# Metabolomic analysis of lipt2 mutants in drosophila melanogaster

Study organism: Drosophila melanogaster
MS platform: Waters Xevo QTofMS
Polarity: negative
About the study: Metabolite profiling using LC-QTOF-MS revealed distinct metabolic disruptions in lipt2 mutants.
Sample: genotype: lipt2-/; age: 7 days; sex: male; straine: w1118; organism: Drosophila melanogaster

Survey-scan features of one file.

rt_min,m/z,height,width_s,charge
14.43,158.992,1.0e1,8,-
14.43,117.020,8.1e0,13,-
14.45,391.174,1.0e1,4,-
14.45,286.177,9.3e0,4,-
14.45,191.021,9.1e0,4,-
14.45,121.030,8.1e0,13,-
14.47,133.010,1.5e1,15,-
14.47,347.246,1.2e1,6,-
14.48,370.228,1.9e1,2,-
14.49,214.148,1.6e1,7,-
14.50,479.277,2.0e1,6,-
14.51,258.176,2.4e1,5,-
14.51,228.156,2.0e1,3,-
14.51,395.201,1.2e1,7,-
14.51,280.127,8.4e0,4,-
14.51,271.191,6.2e0,5,-
14.52,156.102,2.3e1,9,-
14.52,111.081,5.1e0,5,-
14.54,335.211,3.0e1,4,-
14.54,585.265,7.3e0,6,-
14.55,481.297,2.1e1,5,-
14.55,157.087,9.1e0,8,-
14.56,195.811,8.1e0,13,-
14.57,92.931,1.4e1,9,-
14.57,197.804,8.3e0,6,-
14.58,129.010,1.0e1,3,-
14.58,96.967,8.1e0,6,-
14.58,91.007,7.1e0,8,-
14.59,313.211,3.0e1,3,-
14.59,474.862,1.7e1,4,-
14.59,298.207,8.9e0,6,-
14.61,351.187,2.9e1,9,-
14.61,417.316,1.8e1,6,-
14.61,244.162,1.4e1,4,-
14.61,199.135,1.1e1,5,-
14.62,352.033,1.9e1,4,-
14.62,312.220,1.8e1,5,-
14.62,331.245,1.8e1,6,-
14.62,218.054,6.1e0,6,-
14.63,229.011,9.5e0,6,-
14.63,115.002,8.1e0,9,-
14.64,87.005,1.2e1,7,-
14.64,87.045,1.2e1,3,-
14.64,101.021,6.4e0,11,-
14.65,271.202,2.7e1,5,-
14.65,240.062,2.3e1,3,-
14.65,184.064,1.2e1,8,-
14.66,129.022,1.0e1,4,-
14.66,131.947,9.1e0,4,-
14.68,502.077,2.1e1,4,-
14.68,267.161,1.3e1,5,-
14.68,143.035,7.1e0,8,-
14.69,311.226,3.0e1,5,-
14.70,117.017,9.1e0,6,-
14.70,168.989,5.1e0,6,-
14.72,253.176,1.4e1,4,-
14.73,441.319,1.8e1,5,-
14.73,137.034,7.7e0,13,-
14.75,280.193,2.1e1,3,-
14.76,511.102,1.5e1,3,-
14.76,639.119,1.4e1,6,-
14.76,463.366,1.2e1,6,-
14.76,135.043,7.4e0,6,-
14.77,375.188,2.6e1,4,-
14.77,541.283,2.4e1,5,-
14.77,212.977,7.1e0,6,-
14.78,225.143,1.0e1,7,-
14.79,312.224,2.7e1,5,-
14.80,435.292,2.9e1,5,-
14.80,293.178,2.9e1,6,-
14.80,73.028,1.2e1,4,-
14.80,61.990,1.0e1,4,-
14.80,169.050,8.1e0,8,-
14.82,864.382,2.7e1,4,-
14.83,522.313,1.8e1,3,-
14.83,133.014,1.3e1,4,-
14.83,108.905,1.2e1,13,-
14.84,309.209,2.5e1,6,-
14.84,155.068,6.1e0,9,-
14.85,152.871,1.4e1,6,-
14.86,285.204,2.6e1,9,-
14.88,94.925,1.5e1,10,-
14.88,296.077,1.4e1,7,-
14.88,92.927,1.4e1,13,-
14.89,152.874,1.1e1,7,-
14.89,204.087,1.0e1,8,-
14.92,283.267,2.8e1,3,-
14.93,222.083,1.1e1,5,-
14.93,105.022,8.1e0,6,-
14.94,74.942,1.6e1,7,-
14.96,464.307,2.6e1,5,-
14.96,377.096,2.5e1,5,-
14.96,155.866,1.3e1,11,-
14.96,197.808,9.1e0,11,-
14.97,438.104,2.8e1,4,-
14.97,201.861,2.1e1,6,-
14.97,401.127,1.2e1,4,-
14.97,94.927,1.1e1,8,-
14.98,439.104,2.7e1,12,-
14.98,153.873,1.6e1,8,-
